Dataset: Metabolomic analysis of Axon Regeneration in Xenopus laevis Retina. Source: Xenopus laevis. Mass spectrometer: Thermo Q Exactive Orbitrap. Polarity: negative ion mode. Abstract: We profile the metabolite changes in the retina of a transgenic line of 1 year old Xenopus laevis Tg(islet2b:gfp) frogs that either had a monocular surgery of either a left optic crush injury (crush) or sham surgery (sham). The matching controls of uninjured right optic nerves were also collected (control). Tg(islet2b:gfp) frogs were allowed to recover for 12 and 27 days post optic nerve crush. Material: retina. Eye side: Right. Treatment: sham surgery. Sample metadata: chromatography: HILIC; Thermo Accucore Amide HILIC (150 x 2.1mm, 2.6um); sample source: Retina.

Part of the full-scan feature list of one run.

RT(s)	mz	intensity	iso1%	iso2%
80	198.8079	3.7e4	14	-
80	207.9182	3.2e4	-	-
80	197.9627	3.1e4	-	-
80	141.8671	2.5e4	-	-
80	255.8222	2.4e4	-	-
80	168.8862	2.4e4	-	-
80	257.8193	2.4e4	-	-
80	175.9805	2.3e4	-	-
80	157.8703	1.9e4	-	-
80	139.0010	1.8e4	-	-
80	225.7955	1.4e4	-	-
80	122.8929	1.2e4	-	-
80	164.0040	1.1e4	-	-
80	159.8860	1.1e4	-	-
80	231.9315	1.1e4	-	-
80	178.8798	1.1e4	-	-
80	328.1281	1.0e4	15	-
80	159.9936	1.0e4	-	-
80	197.8122	9.3e3	-	-
80	259.8164	8.9e3	-	-
80	300.0968	8.4e3	-	-
80	241.7578	8.3e3	-	-
80	265.8774	7.8e3	-	-
80	277.1308	7.6e3	-	-
80	170.8833	7.0e3	-	-
80	384.9357	6.8e3	-	-
80	206.9213	6.5e3	-	-
80	275.9062	6.2e3	-	-
80	243.7552	6.1e3	-	-
80	314.1125	5.8e3	-	-
80	305.9634	5.7e3	-	-
80	210.8669	5.7e3	-	-
80	126.9040	5.6e3	-	-
80	214.1347	5.4e3	-	-
80	241.9061	5.2e3	-	-
80	248.9218	4.7e3	-	-
80	236.0047	4.4e3	-	-
80	197.8137	4.1e3	-	-
80	200.1188	3.8e3	-	-
80	287.7469	3.8e3	-	-
80	202.8021	3.7e3	-	-
80	209.9186	3.4e3	-	-
80	209.9487	3.4e3	-	-
80	115.0025	3.4e3	-	-
80	313.7365	3.0e3	-	-
80	145.9408	2.8e3	-	-
80	291.8996	2.7e3	-	-
80	244.8068	2.4e3	-	-
80	296.9816	2.3e3	-	-
80	231.8103	2.3e3	-	-
80	163.8812	2.2e3	-	-
80	253.8268	2.2e3	-	-
80	228.9045	2.2e3	-	-
80	158.9935	2.1e3	-	-
81	124.9830	2.0e4	-	-
81	134.8627	8.1e3	-	-
81	194.9881	7.1e3	-	-
81	102.9556	5.6e3	-	-
81	287.0782	3.9e3	-	-
81	138.0046	3.7e3	-	-
81	87.7043	2.6e3	-	-
81	315.7344	2.6e3	-	-
81	98.9056	2.1e3	-	-
82	224.9086	4.7e4	-	-
82	190.9280	4.5e4	-	-
82	92.0058	3.5e4	-	-
82	218.0932	3.1e4	-	-
82	209.8334	2.8e4	-	-
82	421.2271	2.8e4	23	-
82	223.7983	2.7e4	-	-
82	128.9585	2.7e4	-	-
82	197.8893	2.2e4	-	-
82	213.9163	2.0e4	-	-
82	119.9459	2.0e4	-	-
82	159.8686	1.9e4	-	-
82	162.9391	1.8e4	-	-
82	292.8965	1.4e4	-	-
82	316.9481	1.3e4	-	-
82	214.8746	1.2e4	-	-
82	110.9746	1.2e4	-	-
82	232.8585	1.1e4	-	-
82	325.1845	1.1e4	-	-
82	217.8772	1.0e4	-	-
82	186.8636	1.0e4	-	-
82	247.8924	9.9e3	-	-
82	223.9117	9.7e3	-	-
82	220.8140	8.8e3	-	-
82	235.9260	8.6e3	-	-
82	142.8957	8.4e3	-	-
82	196.9465	8.4e3	-	-
82	145.9488	8.3e3	-	-
82	264.9347	8.2e3	-	-
82	311.1690	7.0e3	-	-
82	135.9700	6.9e3	-	-
82	234.8556	6.1e3	-	-
82	176.8166	6.1e3	-	-
82	249.0993	6.0e3	-	-
82	121.9430	6.0e3	-	-
82	218.8810	5.9e3	-	-
82	123.9010	5.8e3	-	-
82	332.9222	5.6e3	-	-
82	259.8778	4.9e3	-	-
82	196.8924	4.9e3	-	-
82	265.9509	4.9e3	-	-
82	105.9593	4.8e3	-	-
82	149.9118	4.5e3	-	-
82	789.3699	4.5e3	-	-
82	153.8991	4.3e3	-	-
82	298.9432	3.9e3	-	-
82	242.8874	3.9e3	-	-
82	161.8843	3.9e3	-	-
82	192.9284	3.8e3	-	-
82	213.9368	3.8e3	-	-
82	307.9610	3.7e3	-	-
82	144.8939	3.6e3	-	-
82	370.8394	3.6e3	-	-
82	246.8951	3.5e3	-	-
82	161.8829	3.4e3	-	-
82	297.1532	3.3e3	-	-
82	180.9183	3.1e3	-	-
82	148.9693	3.0e3	-	-
82	362.9700	2.9e3	-	-
82	139.8718	2.8e3	-	-
82	222.8111	2.8e3	-	-
82	222.9132	2.7e3	-	-
82	172.9406	2.7e3	-	-
82	166.8909	2.6e3	-	-
82	400.9096	2.6e3	-	-
82	108.9345	2.5e3	-	-
82	332.1232	2.3e3	-	-
82	104.9527	2.2e3	-	-
82	208.9871	2.1e3	-	-
87	137.0082	2.7e4	-	-
87	128.9585	1.8e4	-	-
87	242.8959	1.0e4	-	-
87	244.8969	5.2e3	-	-
87	159.8593	4.7e3	-	-
87	225.8271	4.4e3	-	-
87	252.9164	3.8e3	-	-
87	247.8535	3.4e3	-	-
87	227.7935	3.3e3	-	-
87	269.9067	2.8e3	-	-
87	236.7590	2.5e3	-	-
88	245.9035	4.2e3	-	-
88	180.8780	3.5e3	-	-
88	789.3218	3.1e3	-	-
88	211.0179	2.2e3	-	-
90	198.8079	3.3e4	-	-
90	251.8459	3.3e4	-	-
90	214.8746	9.8e3	-	-
90	276.8680	8.7e3	-	-
90	228.8208	6.9e3	-	-
90	241.8930	6.7e3	-	-
90	178.8333	5.4e3	-	-
90	184.9017	4.6e3	-	-
90	177.8441	4.1e3	-	-
90	186.9052	3.9e3	-	-
90	278.8650	3.1e3	-	-
90	195.8156	2.7e3	-	-
90	215.8838	2.6e3	-	-
90	282.8413	2.6e3	-	-
90	281.1257	2.4e3	-	-
90	208.8368	2.3e3	-	-
90	116.9274	2.3e3	-	-
90	282.9410	2.2e3	-	-
90	177.0124	2.2e3	-	-
90	242.9062	2.1e3	-	-
91	195.8056	8.9e3	-	-
93	136.8609	4.3e4	-	-
93	173.0907	3.6e4	-	-
93	114.0163	3.4e4	-	-
93	157.8716	3.2e4	-	-
93	195.9055	2.3e4	-	-
93	213.9163	2.2e4	-	-
93	159.8686	1.5e4	-	-
93	112.9825	1.4e4	-	-
93	231.9434	1.2e4	-	-
93	220.8342	1.2e4	-	-
93	218.8168	9.9e3	-	-
93	259.8163	9.8e3	-	-
93	226.9090	6.5e3	-	-
93	263.1152	6.4e3	-	-
93	253.8430	5.5e3	-	-
93	176.8362	4.8e3	-	-
93	179.8412	4.8e3	-	-
93	242.9030	4.6e3	-	-
93	111.0189	4.3e3	-	-
93	103.9187	4.3e3	-	-
93	124.8900	4.2e3	-	-
93	195.8044	4.0e3	-	-
93	163.9280	3.6e3	-	-
93	135.0749	3.1e3	-	-
93	217.8739	3.1e3	-	-
93	237.0899	2.3e3	-	-
93	439.6846	2.2e3	-	-
97	82.9706	1.6e4	-	-
97	112.9871	5.1e3	-	-
98	191.8546	2.0e4	-	-
104	93.0067	2.0e4	-	-
104	190.9278	1.7e4	-	-
104	169.8328	5.5e3	-	-
105	129.9748	3.8e4	-	-
105	180.9724	3.4e4	-	-
105	240.9020	2.3e4	-	-
105	224.9085	1.6e4	-	-
105	124.9829	1.2e4	-	-
105	389.1206	1.1e4	-	-
105	112.9869	1.1e4	-	-
105	162.9391	1.1e4	-	-
105	197.8121	1.0e4	-	-
105	175.9805	8.8e3	-	-
105	112.9864	8.4e3	-	-
105	91.0043	7.4e3	-	-
105	307.9608	6.5e3	-	-
105	196.9464	6.4e3	-	-
105	242.8993	6.4e3	-	-
105	231.9434	5.3e3	-	-
105	395.1405	5.3e3	-	-
105	189.8646	4.7e3	-	-
105	265.8774	4.6e3	-	-
105	202.8020	4.4e3	-	-
105	228.8208	4.2e3	-	-
105	234.8556	3.4e3	-	-
105	228.7985	2.7e3	-	-
105	259.8777	2.7e3	-	-
105	126.8799	2.5e3	-	-
105	171.8312	2.1e3	-	-
106	194.8552	4.4e3	-	-
107	186.0013	4.5e4	5	-
107	91.0039	1.6e4	-	-
107	226.9782	9.1e3	-	-
107	231.9314	8.2e3	-	-
107	305.9634	6.8e3	-	-
107	214.1346	6.7e3	-	-
107	384.9357	6.1e3	-	-
107	258.9160	5.8e3	-	-
107	110.9746	5.6e3	-	-
107	311.1689	5.3e3	-	-
107	223.9116	5.2e3	-	-
107	118.0134	4.8e3	-	-
107	145.9488	4.7e3	-	-
107	265.9508	4.6e3	-	-
107	234.7614	4.3e3	-	-
107	105.9593	4.3e3	-	-
107	252.9163	3.4e3	-	-
107	192.9283	3.3e3	-	-
107	452.9232	3.2e3	-	-
107	258.8190	3.0e3	-	-
107	378.1504	2.8e3	-	-
107	126.9039	2.6e3	-	-
107	144.9225	2.4e3	-	-
107	198.8895	2.4e3	-	-
107	170.8833	2.2e3	-	-
107	177.0123	2.1e3	-	-
108	190.9279	4.6e4	-	-
108	165.0004	4.3e4	-	-
108	185.8651	4.2e4	-	-
108	212.8843	4.0e4	-	-
108	209.8334	3.6e4	-	-
108	421.2270	3.6e4	19	-
108	138.8591	3.2e4	-	-
108	68.9944	3.2e4	-	-
108	248.9605	3.0e4	-	-
108	114.0163	3.0e4	-	-
108	157.8716	2.8e4	-	-
108	245.8948	2.7e4	-	-
108	128.9585	2.7e4	-	-
108	186.8970	2.6e4	-	-
108	159.8778	2.4e4	-	-
108	119.9459	2.2e4	-	-
108	157.8703	2.0e4	-	-
108	207.9182	1.9e4	-	-
108	213.8827	1.8e4	-	-
108	180.8990	1.6e4	-	-
108	259.8164	1.6e4	-	-
108	141.8671	1.6e4	-	-
108	203.7986	1.5e4	-	-
108	159.8686	1.4e4	-	-
108	316.9480	1.3e4	-	-
108	189.9310	1.3e4	-	-
108	224.8033	1.2e4	-	-
108	161.8749	1.1e4	-	-
108	164.0040	1.1e4	-	-
108	142.8957	1.0e4	-	-
108	143.8642	1.0e4	-	-
108	235.9260	9.8e3	-	-
108	188.8941	9.2e3	-	-
108	186.8635	8.8e3	-	-
108	186.1031	8.7e3	-	-
108	264.9346	8.7e3	-	-
108	216.8837	8.5e3	-	-
108	172.8671	8.4e3	-	-
108	263.1151	7.8e3	-	-
108	123.9010	7.8e3	-	-
108	199.8864	7.5e3	-	-
108	135.9700	7.5e3	-	-
108	203.8439	7.5e3	-	-
108	277.1308	7.4e3	-	-
108	121.9429	7.1e3	-	-
108	166.8324	7.0e3	-	-
108	332.9222	6.8e3	-	-
108	178.8797	6.6e3	-	-
108	226.8013	6.3e3	-	-
108	163.8461	6.3e3	-	-
108	249.0994	6.2e3	-	-
108	372.1302	6.1e3	-	-
108	200.1188	6.1e3	-	-
108	159.8860	5.9e3	-	-
108	232.8585	5.9e3	-	-
108	170.9433	5.8e3	-	-
108	206.9213	5.8e3	-	-
108	314.1125	5.6e3	-	-
108	122.8929	5.6e3	-	-
108	325.1846	5.5e3	-	-
108	177.8441	5.4e3	-	-
108	182.8961	5.4e3	-	-
108	179.8411	5.1e3	-	-
108	253.8267	5.0e3	-	-
108	161.8490	4.9e3	-	-
108	210.8837	4.7e3	-	-
108	111.0189	4.3e3	-	-
108	362.1016	4.1e3	-	-
108	236.0807	4.1e3	-	-
108	157.8621	4.1e3	-	-
108	238.9316	4.1e3	-	-
108	217.8772	3.8e3	-	-
108	159.8443	3.8e3	-	-
108	441.6812	3.7e3	-	-
108	135.0748	3.6e3	-	-
108	242.8874	3.4e3	-	-
108	153.8991	3.3e3	-	-
108	265.8510	3.2e3	-	-
108	133.9907	3.2e3	-	-
108	333.9384	3.1e3	-	-
108	188.9326	3.0e3	-	-
108	118.9297	2.8e3	-	-
108	400.9095	2.7e3	-	-
108	211.8305	2.7e3	-	-
108	87.7104	2.5e3	-	-
108	261.8133	2.1e3	-	-
108	309.9584	2.0e3	-	-
110	789.3907	2.8e3	-	-
114	285.7078	1.9e4	-	-
114	82.9706	1.8e4	-	-
114	129.9747	1.2e4	-	-
114	167.8359	6.7e3	-	-
114	138.0046	6.0e3	-	-
114	254.0122	5.8e3	-	-
114	126.9213	5.6e3	-	-
114	80.9731	2.6e3	-	-
114	87.7113	2.1e3	-	-
115	107.9927	3.3e4	-	-
115	287.7054	1.7e4	-	-
115	252.0142	1.0e4	-	-
115	289.7030	6.5e3	-	-
115	135.0037	6.0e3	-	-
115	331.6552	5.4e3	-	-
117	257.8193	3.8e4	-	-
117	191.8546	3.8e4	-	-
117	190.9279	3.2e4	-	-
117	186.0014	3.0e4	-	-
117	196.8109	2.6e4	-	-
117	68.9944	2.6e4	-	-
117	157.8716	2.3e4	-	-
117	185.8651	2.2e4	-	-
117	139.0010	2.1e4	-	-
117	82.9706	2.1e4	-	-
117	212.8843	1.3e4	-	-
117	259.8164	1.2e4	-	-
117	157.8703	1.1e4	-	-
117	220.8140	1.0e4	-	-
117	218.8169	9.5e3	-	-
117	159.8686	8.6e3	-	-
117	197.8893	8.5e3	-	-
117	146.9377	6.8e3	-	-
117	166.8324	6.3e3	-	-
117	179.9021	4.7e3	-	-
117	173.0843	4.2e3	-	-
117	246.8049	3.6e3	-	-
117	136.9088	3.5e3	-	-
117	126.8799	3.0e3	-	-
117	171.8312	3.0e3	-	-
117	169.8732	2.9e3	-	-
117	256.8220	2.7e3	-	-
117	408.1793	2.4e3	-	-
118	177.8648	5.1e3	-	-
120	135.0038	8.5e3	-	-
120	112.9824	7.9e3	-	-
120	179.8619	2.7e3	-	-
122	160.8416	4.2e4	-	-
123	312.9731	3.6e3	-	-
124	233.8082	2.4e4	-	-
124	68.9944	2.2e4	-	-
124	220.7665	1.6e4	-	-
124	142.8957	1.1e4	-	-
124	82.9528	9.7e3	-	-
124	80.9155	8.6e3	-	-
124	235.8054	7.5e3	-	-
124	260.8276	3.7e3	-	-
124	253.7841	2.7e3	-	-
